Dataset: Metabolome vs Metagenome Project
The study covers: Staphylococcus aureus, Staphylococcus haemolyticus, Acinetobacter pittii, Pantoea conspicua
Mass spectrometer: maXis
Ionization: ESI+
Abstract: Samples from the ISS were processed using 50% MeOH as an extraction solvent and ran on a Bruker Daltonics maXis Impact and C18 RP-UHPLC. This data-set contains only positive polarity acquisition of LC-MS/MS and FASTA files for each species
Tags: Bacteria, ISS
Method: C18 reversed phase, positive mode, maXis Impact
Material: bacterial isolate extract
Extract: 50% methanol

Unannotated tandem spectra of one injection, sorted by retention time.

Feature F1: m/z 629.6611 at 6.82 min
- large: 595.3459,595.6789,629.6614
- medium: 118.0967,147.0800,199.0994,207.0596,227.1250,251.0849,320.2518,321.2655,343.2327,583.3037,583.9706,585.2983,585.6302,596.0173,596.3416,600.6906,609.1200,626.3704,627.6545

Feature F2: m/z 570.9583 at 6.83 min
- large: 89.0597,124.0792,133.0869,189.0446,207.0592,291.2282,455.2106,529.3111,536.6436,536.9811,537.3098,537.6368,570.9616
- medium: 155.0684,177.1169,247.2103,251.0831,302.0853,331.1685,497.9426,537.9610,554.3882

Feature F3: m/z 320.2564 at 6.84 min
- large: 320.2556
- medium: 102.1119,107.0867,119.0924,147.1192,176.1523,186.0063,187.1577,194.0794,194.8750,203.1390,223.9322,223.9857,225.1923,226.2735,231.1014,232.9358,244.2106,245.1497,260.1059,261.0381,290.9024

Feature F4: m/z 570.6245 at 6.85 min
- large: 121.0630,144.0801,165.0925,185.0776,233.0686,247.2047,251.0782,321.2593,331.2296,355.0626,360.8811,451.2312,496.7804,513.2478,536.6452,536.9766,537.3135,537.6465,544.2145,568.6246,568.9573,570.6299

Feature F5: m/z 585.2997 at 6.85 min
- large: 102.0658,133.0862,146.0266,177.1151,199.1007,212.9910,221.1325,320.2533,407.2039,455.2204,495.2625,540.2819,541.2894,541.6158,551.3185,551.6569,552.3135,567.6655,582.3693,583.2846,583.6285,585.3011

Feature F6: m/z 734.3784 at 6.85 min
- large: 683.4075,734.3777
- medium: 121.0630,133.0842,203.1135,221.1357,320.2530,363.1712,434.2476,434.2920,451.2326,457.2995,495.2455,513.2443,629.8698,666.3345,683.9123,684.4103,692.4146,731.3647,731.8757,732.8776

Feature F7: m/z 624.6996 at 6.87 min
- large: 622.0283,624.6933
- medium: 477.9911,540.0071,573.8361,595.3412,595.6790,623.0310
- small: 121.0656,133.0852,144.0747,177.1121,287.9510,320.2533,353.9583,393.9693,452.2394,475.9928,541.0073,558.0146,596.0115,596.3433

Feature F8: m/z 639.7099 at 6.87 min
- large: 639.7098
- medium: 89.0586,121.0671,133.0873,144.0732,236.0658,247.2089,291.2285,393.2094,407.2020,451.2351,527.2843,595.3355,595.3492,610.0201,610.3531,610.6884,611.0065,611.0544,637.3650,637.6965,638.0154

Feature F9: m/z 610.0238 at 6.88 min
- large: 133.0851,610.0203
- medium: 89.0621,121.0648,124.0802,144.0778,163.0318,177.1113,247.2063,311.2002,320.2595,407.2009,451.2299,495.2592,565.9984,566.3181,580.6729,581.0088,581.3425,585.3092,607.3056,608.0090

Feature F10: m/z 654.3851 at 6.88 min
- large: 654.3852
- medium: 121.0644,133.0866,144.0797,146.0925,177.1119,363.1780,451.2328,495.2584,610.0092,624.6901,625.0291
- small: 102.0668,203.1192,221.1351,232.1311,291.2277,320.2591,393.2164,617.3706,617.8580,652.3809

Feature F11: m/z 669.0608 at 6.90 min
- large: 669.0574
- medium: 89.0594,121.0655,133.0846,177.1136,407.2037,451.2278,495.2530,617.8592,624.6951,625.0270,625.3594,639.3709,666.7135,667.0490
- small: 124.0783,144.0806,233.0713,247.2055,331.1711,630.0138,667.3868

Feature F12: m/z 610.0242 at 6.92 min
- large: 610.0224
- medium: 121.0647,133.0854,177.1128,247.2057,608.0172,608.3510
- small: 89.0600,144.0760,166.0910,175.1017,221.1332,233.0695,291.2338,363.1759,407.2057,451.2299,452.2359,495.2543,556.6302,566.3268,566.6569

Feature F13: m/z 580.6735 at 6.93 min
- large: 580.6707
- medium: 133.0854,495.2537,578.6666,579.0002
- small: 89.0598,111.0423,121.0646,144.0775,166.0932,177.1099,221.1392,243.1153,247.2038,271.1525,287.1468,375.2037,407.2016,451.2298,463.2478,539.2825,551.3047

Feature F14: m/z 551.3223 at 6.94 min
- large: 551.3203
- medium: 89.0582,121.0646,133.0854,177.1100,363.1770,407.1987,451.2272,495.2555,549.3123,549.6470
- small: 93.0719,102.0665,147.0800,155.0653,199.0927,247.2051,287.1462,291.2322,331.1727,471.2396,481.2621

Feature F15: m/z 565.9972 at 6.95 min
- large: 565.9963
- medium: 121.0659,133.0848,144.0771,177.1118,407.2039,451.2299,563.9883,564.3220
- small: 89.0595,135.0773,166.0897,199.0954,233.0715,247.2061,271.1470,292.2403,363.1760,419.2190,495.2564,521.9696,522.2960

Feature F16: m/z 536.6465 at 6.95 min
- large: 536.6437
- medium: 121.0644,133.0856,177.1112,407.2044,451.2313,495.2576,534.6378,534.9722
- small: 89.0591,102.0650,124.0822,144.0749,147.0775,155.0689,233.0697,277.0959,363.1745,419.2284,452.2307,477.2570,507.2798

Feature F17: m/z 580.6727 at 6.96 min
- large: 580.6703
- medium: 121.0621,133.0856,177.1140,247.2036,291.2292,301.1415,451.2269,495.2617,536.6427,536.9807,578.6629,578.9996
- small: 147.0824,199.0963,218.1173,233.0707,243.1208,271.1498,363.1792,437.2322,537.3170

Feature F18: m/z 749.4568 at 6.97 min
- large: 749.4564
- small: 89.0602,121.0645,124.0800,133.0873,144.0767,147.0821,166.0900,177.1144,209.1167,247.2073,248.2110,254.1404,291.2339,407.2115,451.2337,477.2644,683.4138,683.9242,706.3979,746.4575,746.9509

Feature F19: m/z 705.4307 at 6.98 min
- large: 705.4289
- small: 89.0593,102.0693,121.0670,131.0729,133.0876,144.0787,146.0982,147.0805,163.1133,165.0929,166.0915,177.1144,247.2090,265.1654,291.2332,331.1742,451.2403,495.2607,639.3880,702.4235,702.9163

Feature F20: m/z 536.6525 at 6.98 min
- large: 536.6512
- medium: 89.0596,107.0487,121.0659,133.0888,144.0755,147.0787,166.0903,177.1142,233.0733,247.2123,277.1015,287.1458,292.2343,451.2328,485.2674,494.2700,495.2624,520.3051,534.6443,534.9723
- small: 183.1024

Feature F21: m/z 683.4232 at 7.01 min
- large: 683.4222
- small: 89.0618,121.0666,133.0899,144.0786,147.0832,149.1000,166.0910,177.1151,188.1069,193.1241,210.1233,247.2106,291.2368,335.2572,407.2115,451.2314,495.2635,539.2902,595.3419,680.4131,680.9234

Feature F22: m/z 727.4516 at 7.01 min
- large: 727.4492
- small: 89.0612,121.0660,124.0819,131.0754,133.0883,144.0794,147.0842,155.1004,166.0920,188.1099,209.1205,229.1172,247.2091,291.2387,447.2955,451.2335,463.2727,661.4100,661.9090,724.4421,724.9393

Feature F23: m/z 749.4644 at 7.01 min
- large: 749.4630
- small: 89.0615,132.0810,133.0900,147.0872,149.0974,177.1178,195.0066,196.1131,239.1503,247.2074,291.2346,292.2403,301.1490,317.2585,451.2397,683.4181,683.9216,691.4374,707.4410,746.4478,746.9620

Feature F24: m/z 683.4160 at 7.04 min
- large: 683.4152
- small: 121.0664,133.0887,146.0932,147.0786,166.0890,177.1114,200.0978,210.1155,247.2071,265.1744,291.2374,301.1448,363.1788,407.2040,409.2191,451.2394,495.2670,613.3444,617.3651,617.8776,680.4022

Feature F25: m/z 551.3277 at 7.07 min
- large: 112.0428,121.0633,133.0990,147.0804,177.1098,185.0779,196.0977,244.1245,267.0962,271.1526,277.2161,279.0630,287.1498,301.1422,375.1978,407.2002,427.7359,495.2430,495.2725,507.2658,530.3602,548.3203

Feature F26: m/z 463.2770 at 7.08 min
- large: 121.0600,130.1026,136.0616,140.0624,155.0698,171.0624,174.0765,186.0851,188.0624,199.0926,203.1870,207.1363,214.1151,215.0878,218.0777,233.0364,243.1194,249.1277,298.1311,315.1763,337.0652,386.2941

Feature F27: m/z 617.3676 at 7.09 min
- large: 617.3663
- medium: 101.0739,121.0661,133.0847,147.0812,213.0982,285.1466,291.2348,296.9789,300.8558,301.1386,302.1433,337.1004,457.9864,570.6433,585.6711,598.3337,614.3578,614.6849,614.7591,615.0236,615.3595

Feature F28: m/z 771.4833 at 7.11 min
- large: 771.4827
- small: 75.9936,85.1036,86.0931,89.0622,110.0735,129.0638,133.0830,133.0990,144.0774,164.9358,177.1078,210.9762,271.1530,287.1404,301.1315,317.1170,372.2603,576.6038,637.7360,663.3143,734.4485

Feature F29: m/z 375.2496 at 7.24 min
- large: 375.2495
- medium: 87.1070,105.0678,107.0825,131.0885,136.0597,136.1159,147.0805,171.0811,173.1310,187.1494,227.1413,247.1018,249.1226,251.8776,259.0423,261.0652,271.1564,300.1907,321.2263,325.2256,373.2326

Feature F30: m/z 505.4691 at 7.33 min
- large: 264.2296
- medium: 265.2332
- small: 112.0450,127.0349,142.0601,155.0746,156.0741,165.0841,174.0478,189.0880,218.1159,223.1771,243.1165,259.1130,263.1979,266.2357,331.9932,343.2247,352.8633,381.1819,386.2669,503.3533

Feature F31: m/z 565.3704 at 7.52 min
- large: 565.3704
- medium: 132.0623,132.9891,154.1578,155.0749,177.1086,191.1438,199.0935,226.9492,246.9238,271.1567,276.1222,284.1339,299.1516,301.1379,302.2437,311.2611,321.2443,325.2083,371.2457,372.2577,544.1655

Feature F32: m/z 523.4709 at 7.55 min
- large: 521.3487,523.4680
- medium: 107.0517,112.0429,123.9417,125.0619,132.9823,164.9277,184.1052,186.1392,230.1082,292.1480,301.1354,325.2158,341.2462,357.4038,382.3427,383.6849,463.2808,506.0033,520.8132,521.2443

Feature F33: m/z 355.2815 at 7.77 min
- large: 355.2778
- medium: 50.9179,97.0476,99.0676,111.0642,115.0764,140.0684,148.0883,154.0737,159.1261,191.0035,214.1761,214.2517,231.1359,236.0258,267.1698,280.9225,285.1741,295.1742,303.1819,311.2223,337.1052

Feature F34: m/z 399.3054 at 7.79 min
- large: 296.2949,399.3053
- medium: 95.0661,131.0839,148.0996,166.1251,179.1275,227.9209,243.0653,283.0389,284.2576,284.3012,292.2768,292.8889,315.0602,339.2035,343.2214,355.2476,357.1967,359.2586,380.3324,381.3323

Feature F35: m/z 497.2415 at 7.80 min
- large: 497.2440
- medium: 86.0969,123.1198,158.9625,176.0704,256.1804,273.1768,290.8955,302.1331,364.1056,449.3674,480.2444,495.3588
- small: 136.0580,141.9333,144.0466,217.0749,300.2597,306.2590,353.3040,383.2332,437.3087

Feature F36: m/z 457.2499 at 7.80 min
- large: 225.0677,227.0642
- medium: 84.0761,85.0817,115.0764,126.0911,159.0629,166.0612,172.0915,172.1254,190.0989,191.1712,197.0755,214.0163,226.0750,233.1852,328.9756,336.8682,354.1452,383.2371,400.2811,403.2314

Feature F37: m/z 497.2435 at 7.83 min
- large: 497.2423
- medium: 87.0496,90.9730,95.0992,120.0816,158.9615,167.0800,172.0318,173.1574,222.2162,301.1840,307.8862,312.9296,313.2145,353.2634,371.1459,382.9264,385.2444,410.0288,454.2893,458.3122,494.5678

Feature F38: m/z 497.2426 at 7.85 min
- large: 497.2427
- small: 129.0482,156.0742,167.1492,188.1053,224.9865,225.0627,242.0315,264.1838,269.1766,285.1756,300.8802,302.1366,313.2186,324.1619,362.8490,410.9629,420.8303,423.0762,427.7299,454.2734,488.1163

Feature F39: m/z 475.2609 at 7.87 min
- large: 225.0685,227.0662
- medium: 169.0406,190.0981,226.0712,233.1902,251.0462
- small: 171.0368,172.0428,175.0715,189.0934,191.1043,197.0344,197.0735,199.0714,207.0564,228.0688,234.1886,252.0506,307.1108,370.1505,473.3434

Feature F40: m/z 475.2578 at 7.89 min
- large: 225.0680,227.0656
- medium: 149.1333,169.0407,190.0995,197.0755,226.0705,228.0669,251.0447,307.1087,363.1698
- small: 91.0545,161.0983,186.1174,231.1345,233.1917,233.2215,251.0832,307.1452,308.1187,364.1780,459.2610

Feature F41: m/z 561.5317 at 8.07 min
- large: 292.2603
- medium: 141.0725,155.9499,175.0379,205.0929,222.9218,291.2261,292.2195,293.1814,293.2639,294.2714,295.2029,301.1400,305.2517,313.2141,317.2049,351.3711,495.3013,520.2561
- small: 247.0612,292.7156,463.6553

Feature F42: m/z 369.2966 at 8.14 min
- large: 324.3281,327.2280,369.2975
- medium: 90.9729,105.0699,124.0809,134.0550,138.1342,155.0155,177.0183,236.1544,253.2679,266.1195,282.2905,283.2064,296.3251,299.1806,316.1517,322.1678,325.2150,328.2314,345.2348

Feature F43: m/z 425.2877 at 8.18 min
- large: 425.2863
- medium: 50.9520,84.0789,95.0817,129.1046,132.1057,136.9289,136.9987,137.1360,139.1548,153.0048,158.9633,168.1066,169.1418,189.2028,240.9172,272.3266,299.2577,301.1203,324.2441,327.2855,340.2224

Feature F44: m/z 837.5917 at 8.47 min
- large: 837.5908
- medium: 537.4844
- small: 95.0877,117.0922,120.0905,127.1517,169.1991,187.1254,188.1002,240.9353,349.2869,437.2058,441.2638,601.1638,621.4200,706.6032,737.3627,749.4664,767.4807,781.4915,829.1273,835.5271

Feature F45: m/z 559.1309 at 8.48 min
- large: 301.2114,302.2178,559.1320
- medium: 96.0770,126.0579,145.0986,201.0876,226.0440,241.0904,269.9833,282.0507,283.0680,285.0121,300.0457,301.1429,302.0609,327.2191,359.0901,422.8808,470.3839,498.1424,519.2684

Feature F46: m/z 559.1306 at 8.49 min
- large: 301.2099,559.1328
- medium: 95.0837,96.0885,113.8493,190.0708,195.1360,203.9985,223.0644,228.1043,233.1216,266.9992,283.1330,287.0049,300.0498,301.1424,302.2122,302.8905,305.0220,389.2344,556.5428,557.3394

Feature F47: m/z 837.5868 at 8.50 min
- large: 837.5873
- medium: 135.0951,198.9725,203.1391,268.0462,288.9291,341.8709,442.9058,537.4909,538.4859,740.4390,836.0618
- small: 133.9837,226.9588,266.0775,348.2185,435.5067,441.5429,497.2104,519.8384,587.2845,765.5893

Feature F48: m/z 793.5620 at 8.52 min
- large: 793.5638
- small: 81.0703,107.9648,198.9746,205.1528,252.1397,345.2755,350.6710,361.3305,395.9103,407.3313,437.1914,440.3322,495.4448,523.4812,525.8383,551.5045,714.4495,739.4519,789.2001,789.9822,791.5418

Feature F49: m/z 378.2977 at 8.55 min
- large: 378.2982
- medium: 131.0226,164.0385,168.1711,182.0851,209.0434,221.0913,239.1423,243.1709,246.1404,251.1873,255.0553,262.8961,269.1342,272.1068,295.2004,317.2944,330.9473,334.2537,357.2497,376.2874,376.3645

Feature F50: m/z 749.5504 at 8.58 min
- large: 749.5491
- medium: 195.0066,196.0074,197.0136,746.5065
- small: 85.1033,87.0621,145.1079,149.1419,153.0984,184.8931,198.9751,247.2165,274.1944,378.2978,407.4309,551.5181,552.5117,574.4977,579.5393,580.5400,747.5040

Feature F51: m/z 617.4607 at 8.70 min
- large: 617.4619
- small: 119.0817,233.1128,266.0259,289.9331,310.9742,346.2409,351.2563,364.8160,373.9650,377.2218,393.9687,398.9864,412.0685,423.2569,477.9898,484.5704,515.8582,558.0140,597.8295,614.3834,614.6274

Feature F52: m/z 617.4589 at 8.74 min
- large: 617.4594
- medium: 331.9608
- small: 141.0679,165.0918,185.1046,186.0795,195.0016,204.0950,241.0799,280.9695,316.2084,330.9438,333.2732,345.1833,361.4024,373.2396,373.8159,415.2823,448.2517,538.5321,540.0088,594.4747

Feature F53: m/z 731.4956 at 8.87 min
- large: 195.0064
- medium: 147.1074,151.1475,196.0098,537.4985,731.4894
- small: 126.1381,134.0966,153.0126,176.9958,205.0683,221.1368,244.8461,283.2350,324.8876,347.7946,381.2077,418.7567,430.2864,438.2861,475.2633,559.4747

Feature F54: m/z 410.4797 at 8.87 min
- large: 299.2628,410.4781
- medium: 84.0827,105.9867,107.0907,111.0896,111.1231,118.1462,123.1176,129.1071,136.0651,153.0544,158.1952,186.1113,189.8961,284.0881,288.7316,295.9064,300.2622,301.1193,327.2350,394.3527

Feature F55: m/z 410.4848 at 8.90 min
- large: 299.2659,410.4832
- medium: 79.0522,84.0899,95.0875,102.1111,109.1032,110.1111,111.1225,116.0577,123.1246,129.1079,173.0921,204.1582,214.2582,242.2920,257.1313,283.1109,286.1067,301.1256,327.2253,328.2366

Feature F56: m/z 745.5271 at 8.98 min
- large: 195.0096
- medium: 171.1058,175.1418,177.0018,196.0158,417.2364,551.5234,552.5227,743.4136,745.5262
- small: 115.0459,149.0989,164.1593,173.1428,230.9891,373.2532,475.2623,513.3421,551.5891,581.7360,699.7382,737.0060

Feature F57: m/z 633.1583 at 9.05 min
- large: 329.2479,633.1599
- medium: 102.0693,117.0916,186.1230,223.0699,268.9753,269.0014,287.0025,300.0644,301.0893,339.2347,356.0901,362.0204,373.1135,373.2376,429.2961,460.7990,523.4722,630.4818,631.3607,631.4691

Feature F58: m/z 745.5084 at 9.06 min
- large: 195.0058
- medium: 95.0909,102.0719,126.1422,137.1341,175.1340,196.0079,505.3495,551.5176,573.4970,670.4613,743.7621,745.5034
- small: 109.1035,131.0838,172.1151,175.1643,215.1291,341.2368,377.3120,509.4647,533.3398

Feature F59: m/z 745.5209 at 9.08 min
- large: 195.0090
- medium: 175.1202,215.1476,551.5201,552.5283,745.5317
- small: 95.0898,109.1055,146.1022,166.0951,186.1265,189.1376,195.0419,205.0715,252.1640,292.2326,315.2088,371.2242,429.2986,458.3315,467.3104,574.4968

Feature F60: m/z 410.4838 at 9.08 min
- large: 410.4863
- medium: 84.0820,85.1011,95.0867,109.1063,112.0825,127.1512,129.1045,140.0660,141.1742,157.0022,183.0071,186.2296,191.1860,207.1492,266.0882,269.1531,284.1003,299.2664,301.1247,368.1386,381.7417

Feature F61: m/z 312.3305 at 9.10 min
- large: 312.3306
- medium: 88.0806,95.0854,102.0976,105.0340,111.1210,116.1103,125.1375,139.0823,142.9585,161.0988,163.1592,166.9827,184.8997,185.0213,195.0089,212.0558,226.7712,230.1451,254.1425,260.0015,298.0434

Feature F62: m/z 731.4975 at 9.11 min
- large: 195.0067,728.5065,729.0117
- medium: 97.1036,169.8670,196.0111,221.1434,299.2671,316.3059,327.2260,426.7925,475.2520,505.3508,512.6973,537.4993,538.4977,559.4750,580.3876,592.8820,653.4368,729.5143,731.5002

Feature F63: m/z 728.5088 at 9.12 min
- large: 195.0068,728.5070
- medium: 109.1038,117.0984,187.7816,195.8092,198.1249,198.9802,337.8785,389.2583,425.9633,455.3076,475.2458,493.9908,511.9999,512.3480,537.4954,559.4812,575.7609,685.4518,724.9720,725.4484
